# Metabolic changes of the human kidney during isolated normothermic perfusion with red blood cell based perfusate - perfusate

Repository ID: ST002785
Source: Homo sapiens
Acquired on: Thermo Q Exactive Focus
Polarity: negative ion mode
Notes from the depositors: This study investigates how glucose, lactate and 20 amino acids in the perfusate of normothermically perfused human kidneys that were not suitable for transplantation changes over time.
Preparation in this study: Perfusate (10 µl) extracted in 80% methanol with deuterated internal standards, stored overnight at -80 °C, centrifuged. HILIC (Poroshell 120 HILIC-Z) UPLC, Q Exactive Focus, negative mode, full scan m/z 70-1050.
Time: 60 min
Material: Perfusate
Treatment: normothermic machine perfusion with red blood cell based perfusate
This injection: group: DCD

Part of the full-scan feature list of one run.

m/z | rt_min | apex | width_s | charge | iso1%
119.069 | 15.00 | 5.5e4 | 18 | - | -
125.900 | 15.00 | 4.3e4 | 8 | - | -
174.907 | 15.00 | 3.7e4 | 12 | - | -
174.894 | 15.04 | 2.0e5 | 25 | - | -
174.893 | 15.04 | 1.5e5 | 3 | - | -
78.958 | 15.07 | 2.0e5 | 2 | - | -
136.991 | 15.07 | 6.1e4 | 44 | - | -
76.970 | 15.07 | 5.4e4 | 3 | - | -
98.967 | 15.07 | 4.4e4 | 42 | - | -
125.900 | 15.07 | 3.3e4 | 5 | - | -
140.986 | 15.08 | 7.2e4 | 20 | - | -
78.958 | 15.11 | 2.0e5 | 9 | - | -
125.900 | 15.11 | 3.5e4 | 7 | - | -
76.970 | 15.12 | 5.9e4 | 1 | - | -
175.019 | 15.15 | 1.9e5 | 6 | - | -
175.014 | 15.15 | 3.6e4 | 4 | - | -
78.959 | 15.16 | 1.3e5 | 5 | - | -
115.040 | 15.20 | 1.3e5 | 214 | - | -
175.017 | 15.21 | 1.8e5 | 8 | - | -
78.959 | 15.21 | 1.4e5 | 2 | - | -
92.034 | 15.22 | 2.2e5 | 95 | - | -
96.977 | 15.24 | 8.0e4 | 13 | - | -
78.958 | 15.25 | 1.9e5 | 5 | - | -
125.900 | 15.25 | 3.5e4 | 5 | - | -
174.896 | 15.27 | 1.7e5 | 11 | - | -
125.900 | 15.27 | 4.2e4 | 6 | - | -
175.020 | 15.28 | 1.7e5 | 6 | - | -
76.970 | 15.28 | 5.9e4 | 8 | - | -
95.980 | 15.28 | 1.3e5 | 150 | - | -
78.958 | 15.29 | 1.7e5 | 3 | - | -
224.096 | 15.31 | 6.0e4 | 381 | - | -
128.035 | 15.33 | 1.3e5 | 582 | - | -
76.970 | 15.33 | 5.4e4 | 2 | - | -
196.903 | 15.33 | 3.2e4 | 6 | - | -
78.958 | 15.34 | 1.8e5 | 5 | - | -
174.892 | 15.36 | 9.7e4 | 8 | - | -
76.970 | 15.36 | 6.1e4 | 4 | - | -
119.000 | 15.37 | 5.3e4 | 23 | - | -
123.022 | 15.38 | 7.6e4 | 356 | - | -
78.958 | 15.39 | 1.9e5 | 4 | - | -
175.017 | 15.39 | 1.9e5 | 7 | - | -
119.069 | 15.39 | 5.6e4 | 11 | - | -
78.958 | 15.45 | 1.8e5 | 9 | - | -
118.999 | 15.45 | 4.7e4 | 6 | - | -
96.977 | 15.48 | 8.3e4 | 16 | - | -
76.970 | 15.49 | 5.4e4 | 3 | - | -
196.903 | 15.49 | 3.3e4 | 9 | - | -
119.000 | 15.55 | 5.3e4 | 7 | - | -
174.907 | 15.55 | 4.0e4 | 4 | - | -
125.900 | 15.55 | 3.9e4 | 10 | - | -
175.006 | 15.55 | 3.8e4 | 12 | - | -
119.069 | 15.56 | 4.9e4 | 9 | - | -
78.958 | 15.57 | 1.8e5 | 10 | - | -
90.028 | 15.58 | 5.3e4 | 52 | - | -
174.892 | 15.58 | 9.4e4 | 3 | - | -
196.903 | 15.59 | 4.9e4 | 5 | - | -
76.970 | 15.62 | 6.4e4 | 4 | - | -
98.967 | 15.62 | 4.8e4 | 66 | - | -
174.908 | 15.64 | 3.0e4 | 6 | - | -
124.040 | 15.65 | 6.6e4 | 185 | - | -
175.019 | 15.66 | 1.7e5 | 10 | - | -
181.071 | 15.66 | 3.3e4 | 106 | - | -
78.958 | 15.67 | 1.7e5 | 6 | - | -
125.900 | 15.68 | 3.5e4 | 7 | - | -
175.016 | 15.68 | 1.4e5 | 5 | - | -
78.958 | 15.70 | 1.6e5 | 4 | - | -
119.070 | 15.71 | 5.1e4 | 13 | - | -
78.959 | 15.71 | 1.5e5 | 3 | - | -
136.991 | 15.71 | 6.3e4 | 46 | - | -
96.977 | 15.73 | 9.2e4 | 19 | - | -
76.970 | 15.73 | 6.1e4 | 2 | - | -
196.903 | 15.73 | 3.9e4 | 9 | - | -
174.893 | 15.77 | 1.5e5 | 4 | - | -
78.958 | 15.79 | 1.7e5 | 4 | - | -
76.970 | 15.80 | 6.4e4 | 5 | - | -
78.958 | 15.82 | 1.7e5 | 9 | - | -
119.070 | 15.82 | 4.9e4 | 6 | - | -
196.903 | 15.82 | 3.1e4 | 6 | - | -
174.899 | 15.85 | 4.1e4 | 4 | - | -
111.009 | 15.89 | 6.5e4 | 72 | - | -
125.900 | 15.90 | 4.0e4 | 11 | - | -
174.895 | 15.92 | 1.7e5 | 12 | - | -
119.001 | 15.92 | 5.3e4 | 12 | - | -
140.986 | 15.94 | 8.1e4 | 55 | - | -
125.900 | 15.94 | 3.7e4 | 4 | - | -
78.958 | 15.94 | 1.8e5 | 11 | - | -
78.959 | 15.94 | 9.0e4 | 2 | - | -
131.082 | 15.95 | 2.5e5 | 29 | - | -
76.970 | 15.96 | 6.4e4 | 10 | - | -
174.907 | 15.97 | 3.0e4 | 2 | - | -
125.900 | 15.98 | 3.8e4 | 8 | - | -
113.024 | 15.98 | 3.3e4 | 101 | - | -
140.121 | 15.99 | 5.6e4 | 20 | - | -
183.130 | 16.00 | 1.6e5 | 22 | - | -
96.977 | 16.00 | 9.4e4 | 22 | - | -
78.958 | 16.01 | 1.7e5 | 7 | - | -
175.017 | 16.03 | 1.6e5 | 11 | - | -
119.069 | 16.03 | 5.4e4 | 22 | - | -
174.899 | 16.03 | 4.7e4 | 10 | - | -
196.903 | 16.04 | 3.6e4 | 9 | - | -
174.894 | 16.05 | 1.7e5 | 9 | - | -
118.999 | 16.05 | 5.4e4 | 14 | - | -
185.140 | 16.05 | 7.9e4 | 22 | - | -
88.040 | 16.06 | 6.5e4 | 74 | - | -
174.907 | 16.07 | 3.5e4 | 8 | - | -
111.000 | 16.09 | 5.5e4 | 35 | - | -
272.882 | 16.09 | 3.2e4 | 5 | - | -
358.906 | 16.12 | 4.7e4 | 234 | - | -
131.071 | 16.14 | 6.5e4 | 315 | - | -
125.900 | 16.18 | 3.3e4 | 8 | - | -
95.980 | 16.19 | 1.5e5 | 41 | - | -
78.958 | 16.20 | 1.8e5 | 15 | - | -
76.970 | 16.20 | 6.3e4 | 8 | - | -
90.028 | 16.21 | 5.3e4 | 212 | - | -
125.900 | 16.21 | 4.2e4 | 3 | - | -
140.986 | 16.24 | 8.2e4 | 17 | - | -
130.060 | 16.24 | 3.1e4 | 4 | - | -
151.040 | 16.24 | 4.5e4 | 128 | - | -
174.895 | 16.25 | 1.6e5 | 16 | - | -
119.001 | 16.25 | 5.4e4 | 16 | - | -
146.101 | 16.26 | 8.3e4 | 28 | - | -
76.970 | 16.27 | 7.3e4 | 5 | - | -
78.958 | 16.28 | 1.5e5 | 8 | - | -
174.907 | 16.30 | 3.1e4 | 5 | - | -
221.066 | 16.31 | 4.2e4 | 5 | - | -
136.991 | 16.32 | 5.9e4 | 14 | - | -
125.900 | 16.32 | 3.9e4 | 13 | - | -
119.070 | 16.33 | 5.1e4 | 11 | - | -
111.009 | 16.33 | 5.9e4 | 26 | - | -
96.977 | 16.34 | 8.5e4 | 3 | - | -
175.020 | 16.35 | 1.2e5 | 2 | - | -
76.970 | 16.38 | 6.2e4 | 5 | - | -
174.907 | 16.39 | 3.1e4 | 7 | - | -
78.958 | 16.39 | 1.6e5 | 7 | - | -
175.017 | 16.41 | 1.6e5 | 5 | - | -
119.069 | 16.41 | 5.4e4 | 3 | - | -
92.034 | 16.42 | 2.4e5 | 76 | - | -
175.005 | 16.42 | 3.0e4 | 10 | - | -
76.970 | 16.43 | 6.7e4 | 7 | - | -
174.908 | 16.43 | 3.5e4 | 7 | - | -
174.894 | 16.43 | 1.5e5 | 3 | - | -
85.029 | 16.46 | 5.1e4 | 245 | - | -
78.958 | 16.49 | 1.6e5 | 8 | - | -
130.060 | 16.54 | 3.2e4 | 9 | - | -
78.958 | 16.55 | 1.5e5 | 5 | - | -
175.017 | 16.55 | 1.4e5 | 2 | - | -
174.899 | 16.55 | 5.2e4 | 29 | - | -
118.999 | 16.55 | 4.6e4 | 4 | - | -
174.895 | 16.55 | 1.6e5 | 10 | - | -
125.900 | 16.56 | 3.5e4 | 17 | - | -
119.069 | 16.57 | 5.1e4 | 4 | - | -
175.005 | 16.58 | 3.2e4 | 11 | - | -
115.007 | 16.59 | 2.2e5 | 64 | - | -
119.001 | 16.59 | 5.4e4 | 4 | - | -
119.070 | 16.61 | 5.3e4 | 4 | - | -
175.018 | 16.61 | 1.5e5 | 7 | - | -
76.970 | 16.61 | 6.7e4 | 7 | - | -
174.893 | 16.63 | 1.5e5 | 4 | - | -
101.024 | 16.64 | 1.3e5 | 409 | - | -
105.019 | 16.65 | 1.6e5 | 434 | - | -
76.970 | 16.65 | 6.7e4 | 9 | - | -
78.958 | 16.69 | 1.5e5 | 10 | - | -
174.908 | 16.70 | 3.1e4 | 9 | - | -
174.895 | 16.70 | 1.5e5 | 8 | - | -
119.000 | 16.71 | 5.2e4 | 6 | - | -
125.900 | 16.73 | 3.3e4 | 2 | - | -
78.958 | 16.74 | 1.6e5 | 4 | - | -
119.001 | 16.74 | 4.9e4 | 3 | - | -
174.891 | 16.75 | 3.4e4 | 2 | - | -
175.019 | 16.77 | 1.5e5 | 6 | - | -
174.893 | 16.78 | 1.3e5 | 2 | - | -
118.999 | 16.78 | 4.3e4 | 3 | - | -
125.900 | 16.78 | 3.7e4 | 7 | - | -
174.895 | 16.80 | 1.5e5 | 4 | - | -
119.000 | 16.80 | 5.2e4 | 4 | - | -
78.958 | 16.81 | 1.5e5 | 6 | - | -
119.070 | 16.81 | 4.5e4 | 3 | - | -
76.970 | 16.83 | 6.2e4 | 3 | - | -
175.006 | 16.83 | 3.3e4 | 5 | - | -
115.007 | 16.83 | 1.9e5 | 11 | - | -
157.087 | 16.86 | 9.1e4 | 362 | - | -
175.018 | 16.86 | 1.5e5 | 7 | - | -
78.958 | 16.87 | 1.5e5 | 9 | - | -
119.069 | 16.87 | 5.3e4 | 5 | - | -
76.970 | 16.90 | 5.9e4 | 2 | - | -
118.999 | 16.90 | 4.4e4 | 4 | - | -
174.893 | 16.90 | 1.4e5 | 4 | - | -
119.001 | 16.92 | 5.0e4 | 4 | - | -
174.895 | 16.92 | 1.4e5 | 4 | - | -
125.900 | 16.93 | 3.7e4 | 5 | - | -
221.066 | 16.95 | 5.3e4 | 5 | - | -
119.070 | 16.97 | 5.4e4 | 7 | - | -
76.970 | 16.98 | 6.7e4 | 12 | - | -
130.060 | 16.98 | 3.7e4 | 6 | - | -
175.018 | 16.98 | 1.5e5 | 7 | - | -
103.040 | 16.99 | 1.7e5 | 318 | - | -
374.865 | 17.01 | 3.6e4 | 26 | - | -
118.999 | 17.02 | 5.1e4 | 5 | - | -
174.894 | 17.03 | 1.4e5 | 6 | - | -
117.056 | 17.04 | 4.4e4 | 237 | - | -
175.020 | 17.05 | 1.2e5 | 3 | - | -
119.070 | 17.05 | 4.2e4 | 3 | - | -
174.907 | 17.07 | 3.1e4 | 20 | - | -
175.018 | 17.08 | 1.5e5 | 7 | - | -
92.034 | 17.09 | 2.6e5 | 173 | - | -
174.897 | 17.09 | 7.4e4 | 3 | - | -
276.887 | 17.09 | 4.7e4 | 145 | - | -
119.069 | 17.10 | 5.3e4 | 7 | - | -
171.102 | 17.11 | 1.4e5 | 526 | 1 | 13
78.958 | 17.13 | 1.5e5 | 18 | - | -
115.040 | 17.15 | 1.3e5 | 192 | - | -
228.009 | 17.15 | 3.2e4 | 35 | - | -
174.894 | 17.18 | 1.5e5 | 5 | - | -
119.000 | 17.18 | 5.4e4 | 5 | - | -
76.970 | 17.19 | 6.3e4 | 10 | - | -
78.958 | 17.21 | 1.6e5 | 7 | - | -
78.958 | 17.21 | 9.3e4 | 1 | - | -
175.020 | 17.22 | 1.3e5 | 4 | - | -
229.001 | 17.22 | 7.9e4 | 305 | - | -
119.070 | 17.22 | 4.8e4 | 4 | - | -
119.000 | 17.24 | 5.2e4 | 4 | - | -
78.959 | 17.26 | 1.3e5 | 3 | - | -
115.007 | 17.27 | 2.2e5 | 36 | - | -
119.000 | 17.30 | 5.3e4 | 2 | - | -
174.895 | 17.30 | 1.4e5 | 9 | - | -
76.970 | 17.35 | 6.0e4 | 5 | - | -
125.900 | 17.36 | 3.6e4 | 13 | - | -
175.019 | 17.41 | 1.5e5 | 6 | - | -
174.892 | 17.41 | 7.4e4 | 4 | - | -
119.070 | 17.41 | 5.4e4 | 6 | - | -
174.907 | 17.41 | 3.3e4 | 25 | - | -
175.020 | 17.44 | 1.0e5 | 5 | - | -
78.958 | 17.44 | 1.7e5 | 4 | - | -
175.016 | 17.44 | 7.7e4 | 3 | - | -
76.970 | 17.44 | 6.8e4 | 4 | - | -
305.875 | 17.45 | 4.2e4 | 5 | - | -
119.071 | 17.45 | 3.7e4 | 5 | - | -
78.959 | 17.46 | 9.6e4 | 1 | - | -
119.000 | 17.47 | 5.2e4 | 4 | - | -
228.009 | 17.51 | 3.5e4 | 6 | - | -
78.958 | 17.52 | 1.5e5 | 12 | - | -
276.879 | 17.53 | 8.9e4 | 297 | - | -
96.977 | 17.53 | 1.0e5 | 88 | - | -
76.970 | 17.55 | 6.5e4 | 6 | - | -
125.900 | 17.55 | 3.6e4 | 7 | - | -
78.958 | 17.58 | 1.6e5 | 6 | - | -
115.007 | 17.60 | 2.2e5 | 36 | - | -
162.982 | 17.62 | 8.1e4 | 583 | - | -
175.020 | 17.62 | 1.1e5 | 3 | - | -
76.970 | 17.64 | 6.8e4 | 9 | - | -
78.958 | 17.64 | 1.4e5 | 5 | - | -
174.893 | 17.65 | 1.2e5 | 2 | - | -
175.018 | 17.67 | 1.4e5 | 12 | - | -
119.000 | 17.70 | 5.2e4 | 3 | - | -
174.895 | 17.70 | 1.4e5 | 15 | - | -
228.009 | 17.70 | 3.1e4 | 29 | - | -
119.069 | 17.72 | 5.1e4 | 3 | - | -
78.958 | 17.73 | 1.5e5 | 8 | - | -
174.892 | 17.73 | 5.5e4 | 3 | - | -
174.893 | 17.79 | 9.8e4 | 1 | - | -
78.958 | 17.79 | 1.5e5 | 15 | - | -
175.019 | 17.79 | 1.3e5 | 5 | - | -
76.970 | 17.79 | 7.0e4 | 19 | - | -
119.070 | 17.79 | 5.3e4 | 5 | - | -
175.015 | 17.81 | 4.1e4 | 3 | - | -
119.070 | 17.82 | 4.9e4 | 4 | - | -
78.959 | 17.84 | 1.0e5 | 6 | - | -
122.025 | 17.84 | 3.9e4 | 40 | - | -
174.892 | 17.85 | 1.0e5 | 3 | - | -
96.977 | 17.87 | 1.0e5 | 14 | - | -
236.971 | 17.89 | 3.7e4 | 93 | - | -
125.900 | 17.89 | 3.8e4 | 21 | - | -
168.988 | 17.91 | 3.2e4 | 7 | - | -
175.017 | 17.92 | 1.3e5 | 5 | - | -
78.958 | 17.93 | 1.0e5 | 1 | - | -
119.001 | 17.93 | 4.7e4 | 4 | - | -
174.896 | 17.93 | 1.2e5 | 2 | - | -
125.900 | 17.95 | 3.6e4 | 4 | - | -
140.986 | 17.98 | 9.2e4 | 102 | - | -
78.958 | 17.99 | 1.4e5 | 4 | - | -
174.894 | 17.99 | 1.3e5 | 3 | - | -
125.900 | 18.00 | 3.1e4 | 7 | - | -
175.021 | 18.01 | 8.7e4 | 2 | - | -
119.000 | 18.01 | 5.5e4 | 5 | - | -
119.071 | 18.01 | 4.0e4 | 2 | - | -
78.958 | 18.02 | 1.3e5 | 3 | - | -
452.843 | 18.05 | 3.0e4 | 26 | - | -
174.897 | 18.06 | 6.8e4 | 1 | - | -
119.069 | 18.06 | 5.6e4 | 3 | - | -
80.975 | 18.06 | 9.3e4 | 79 | - | -
78.958 | 18.07 | 1.3e5 | 6 | - | -
151.061 | 18.10 | 5.3e4 | 225 | - | -
119.069 | 18.11 | 4.7e4 | 3 | - | -
120.035 | 18.12 | 1.6e5 | 416 | - | -
175.020 | 18.12 | 1.1e5 | 2 | - | -
78.958 | 18.13 | 1.3e5 | 6 | - | -
119.000 | 18.13 | 5.6e4 | 3 | - | -
174.895 | 18.13 | 1.3e5 | 7 | - | -
420.925 | 18.13 | 3.3e4 | 61 | - | -
111.009 | 18.15 | 6.2e4 | 142 | - | -
125.900 | 18.16 | 3.9e4 | 9 | - | -
78.958 | 18.19 | 1.3e5 | 6 | - | -
119.001 | 18.19 | 5.3e4 | 5 | - | -
175.019 | 18.21 | 1.2e5 | 7 | - | -
78.958 | 18.21 | 1.1e5 | 5 | - | -
434.833 | 18.21 | 3.7e4 | 140 | - | -
174.899 | 18.22 | 4.4e4 | 5 | - | -
157.005 | 18.24 | 1.1e5 | 486 | - | -
125.900 | 18.24 | 3.6e4 | 5 | - | -
78.958 | 18.26 | 1.2e5 | 5 | - | -
175.017 | 18.28 | 1.2e5 | 20 | - | -
174.893 | 18.28 | 1.1e5 | 4 | - | -
140.986 | 18.33 | 1.0e5 | 23 | - | -
143.071 | 18.34 | 7.9e4 | 419 | - | -
119.070 | 18.34 | 4.7e4 | 12 | - | -
78.958 | 18.36 | 1.3e5 | 8 | - | -
125.900 | 18.38 | 3.1e4 | 4 | - | -
78.959 | 18.39 | 1.0e5 | 11 | - | -
167.987 | 18.40 | 5.3e4 | 251 | - | -
76.970 | 18.41 | 7.0e4 | 23 | - | -
360.958 | 18.43 | 8.1e4 | 229 | - | -
125.900 | 18.45 | 3.5e4 | 7 | - | -
130.060 | 18.46 | 3.1e4 | 20 | - | -
245.015 | 18.46 | 1.1e5 | 276 | - | -
180.900 | 18.47 | 9.0e4 | 331 | - | -
76.970 | 18.47 | 8.2e4 | 5 | - | -
122.025 | 18.49 | 3.4e4 | 82 | - | -
228.004 | 18.49 | 1.0e5 | 299 | - | -
76.970 | 18.53 | 7.7e4 | 1 | - | -
114.936 | 18.53 | 4.1e4 | 89 | - | -
342.947 | 18.54 | 4.5e4 | 78 | - | -
412.826 | 18.55 | 4.1e4 | 34 | - | -
119.069 | 18.56 | 5.8e4 | 3 | - | -
384.903 | 18.56 | 3.0e4 | 58 | - | -
372.970 | 18.57 | 3.3e4 | 40 | - | -
334.848 | 18.57 | 2.0e5 | 61 | - | -
125.900 | 18.60 | 3.0e4 | 7 | - | -
184.994 | 18.60 | 1.1e5 | 379 | - | -
250.145 | 18.62 | 6.0e4 | 627 | - | -
335.848 | 18.62 | 3.8e4 | 42 | - | -
119.001 | 18.63 | 5.4e4 | 9 | - | -
125.900 | 18.64 | 3.6e4 | 3 | - | -
332.084 | 18.65 | 1.5e5 | 419 | - | -
78.959 | 18.65 | 9.7e4 | 12 | - | -
390.878 | 18.65 | 6.8e4 | 41 | - | -
348.921 | 18.65 | 3.3e4 | 28 | - | -
464.036 | 18.67 | 1.6e5 | 362 | - | -
136.991 | 18.67 | 7.6e4 | 266 | - | -
298.895 | 18.67 | 4.3e4 | 37 | - | -
306.926 | 18.67 | 4.3e4 | 37 | - | -
148.973 | 18.67 | 4.3e4 | 68 | - | -
256.939 | 18.67 | 3.3e4 | 33 | - | -
140.986 | 18.68 | 1.1e5 | 43 | - | -
76.970 | 18.68 | 7.9e4 | 10 | - | -
161.072 | 18.70 | 3.5e4 | 151 | - | -
138.019 | 18.70 | 7.2e4 | 396 | - | -
313.900 | 18.71 | 4.7e4 | 35 | - | -
254.931 | 18.73 | 7.5e4 | 54 | - | -
156.005 | 18.73 | 1.9e5 | 512 | - | -
408.888 | 18.73 | 1.1e5 | 45 | - | -
236.920 | 18.73 | 8.2e4 | 48 | - | -
156.012 | 18.75 | 6.1e4 | 405 | - | -
202.035 | 18.76 | 4.3e4 | 104 | - | -
125.900 | 18.76 | 3.7e4 | 8 | - | -
324.937 | 18.77 | 6.9e4 | 67 | - | -
196.895 | 18.77 | 9.2e4 | 79 | - | -
78.959 | 18.77 | 5.9e4 | 25 | - | -
372.867 | 18.77 | 4.9e4 | 41 | - | -
428.911 | 18.78 | 4.6e4 | 43 | - | -
294.890 | 18.78 | 1.4e5 | 49 | - | -
173.072 | 18.78 | 6.3e4 | 290 | - | -
175.018 | 18.79 | 6.7e4 | 15 | - | -
158.951 | 18.79 | 3.4e4 | 6 | - | -
167.983 | 18.80 | 2.1e5 | 377 | - | -
368.944 | 18.80 | 7.4e4 | 50 | - | -
467.047 | 18.80 | 3.7e4 | 40 | - | -
235.922 | 18.80 | 1.1e5 | 57 | - | -
430.836 | 18.81 | 6.2e4 | 37 | - | -
96.960 | 18.82 | 9.5e4 | 47 | - | -
76.970 | 18.82 | 8.6e4 | 10 | - | -
353.859 | 18.82 | 5.3e4 | 41 | - | -
288.949 | 18.83 | 3.4e4 | 53 | - | -
148.973 | 18.85 | 3.8e4 | 103 | - | -
294.993 | 18.85 | 1.0e5 | 53 | - | -
125.900 | 18.85 | 3.9e4 | 6 | - | -
424.077 | 18.86 | 3.7e4 | 117 | - | -
314.897 | 18.87 | 4.1e4 | 39 | - | -
139.007 | 18.88 | 4.3e4 | 62 | - | -
265.148 | 18.89 | 8.1e4 | 82 | - | -
288.082 | 18.89 | 6.7e4 | 45 | - | -
96.977 | 18.90 | 1.3e5 | 56 | - | -
112.955 | 18.91 | 4.5e4 | 82 | - | -
253.933 | 18.93 | 1.0e5 | 55 | - | -
76.970 | 18.93 | 9.4e4 | 4 | - | -
254.938 | 18.93 | 4.5e4 | 55 | - | -
174.899 | 18.93 | 4.2e4 | 9 | - | -
168.980 | 18.94 | 1.5e5 | 362 | - | -
331.910 | 18.94 | 8.1e4 | 47 | - | -
175.020 | 18.94 | 4.5e4 | 2 | - | -
174.899 | 18.94 | 4.7e4 | 25 | - | -
